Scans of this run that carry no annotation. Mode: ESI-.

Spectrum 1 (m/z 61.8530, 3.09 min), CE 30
BIG PEAKS [over 30%]:
61.9870

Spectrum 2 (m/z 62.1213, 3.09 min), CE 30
BIG PEAKS [over 30%]:
61.9870

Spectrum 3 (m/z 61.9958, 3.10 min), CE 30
BIG PEAKS [over 30%]:
61.9870

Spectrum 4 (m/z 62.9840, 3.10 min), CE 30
BIG PEAKS [over 30%]:
62.9841
MID-SIZE PEAKS [5 to 30%]:
62.9909

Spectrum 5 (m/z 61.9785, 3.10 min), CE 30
BIG PEAKS [over 30%]:
61.9870

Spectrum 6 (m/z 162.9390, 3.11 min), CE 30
BIG PEAKS [over 30%]:
61.9870
MID-SIZE PEAKS [5 to 30%]:
116.9197

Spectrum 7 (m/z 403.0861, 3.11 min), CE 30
BIG PEAKS [over 30%]:
61.9870

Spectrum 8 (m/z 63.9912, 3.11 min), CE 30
BIG PEAKS [over 30%]:
63.9913

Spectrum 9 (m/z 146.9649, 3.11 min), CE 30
BIG PEAKS [over 30%]:
61.9870

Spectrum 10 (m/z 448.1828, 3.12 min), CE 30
BIG PEAKS [over 30%]:
61.9870

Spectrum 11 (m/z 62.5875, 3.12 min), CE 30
BIG PEAKS [over 30%]:
61.9869
SMALL PEAKS [up to 5%]:
62.9839	62.9910

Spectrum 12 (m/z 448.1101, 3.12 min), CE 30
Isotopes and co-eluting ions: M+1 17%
BIG PEAKS [over 30%]:
61.9870

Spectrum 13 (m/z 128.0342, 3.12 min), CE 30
BIG PEAKS [over 30%]:
128.0342
SMALL PEAKS [up to 5%]:
77.4883	82.0286	90.0101	93.3393	94.6442	97.6858	109.3095

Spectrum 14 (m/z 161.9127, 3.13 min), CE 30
BIG PEAKS [over 30%]:
115.9195
MID-SIZE PEAKS [5 to 30%]:
161.9128
SMALL PEAKS [up to 5%]:
61.9870

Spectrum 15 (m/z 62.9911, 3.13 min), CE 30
BIG PEAKS [over 30%]:
62.9841	62.9909

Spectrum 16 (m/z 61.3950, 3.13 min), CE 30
BIG PEAKS [over 30%]:
61.3951	61.8529
MID-SIZE PEAKS [5 to 30%]:
61.4203	61.5904

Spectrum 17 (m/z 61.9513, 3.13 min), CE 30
BIG PEAKS [over 30%]:
61.9870

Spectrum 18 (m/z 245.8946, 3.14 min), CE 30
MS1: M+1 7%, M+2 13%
BIG PEAKS [over 30%]:
61.9870	199.9012	245.8947

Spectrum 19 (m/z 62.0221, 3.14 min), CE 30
BIG PEAKS [over 30%]:
61.9870

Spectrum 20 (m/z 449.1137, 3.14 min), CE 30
BIG PEAKS [over 30%]:
61.9870

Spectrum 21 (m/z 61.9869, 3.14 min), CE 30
BIG PEAKS [over 30%]:
61.9870

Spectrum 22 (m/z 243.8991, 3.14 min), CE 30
BIG PEAKS [over 30%]:
61.9870	197.9059	243.8993
SMALL PEAKS [up to 5%]:
103.9190	151.9129

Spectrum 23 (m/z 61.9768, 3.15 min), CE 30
BIG PEAKS [over 30%]:
61.9870

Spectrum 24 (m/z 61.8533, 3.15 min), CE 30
BIG PEAKS [over 30%]:
61.9870

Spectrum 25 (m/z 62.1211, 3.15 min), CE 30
BIG PEAKS [over 30%]:
61.9870

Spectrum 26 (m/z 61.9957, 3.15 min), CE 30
BIG PEAKS [over 30%]:
61.9870

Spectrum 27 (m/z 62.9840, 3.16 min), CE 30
BIG PEAKS [over 30%]:
62.9841	62.9910

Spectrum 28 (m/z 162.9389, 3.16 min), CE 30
BIG PEAKS [over 30%]:
61.9870
MID-SIZE PEAKS [5 to 30%]:
116.9198

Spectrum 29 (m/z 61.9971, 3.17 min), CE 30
BIG PEAKS [over 30%]:
61.9870

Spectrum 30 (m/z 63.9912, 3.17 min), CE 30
BIG PEAKS [over 30%]:
63.9913

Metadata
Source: Arabidopsis thaliana
Instrument: Thermo Q Exactive HF hybrid Orbitrap
Material: plant tissue
Method: HILIC amide, negative mode
Study: Arabidopsis Nit1 knockout metabolomics
Accession: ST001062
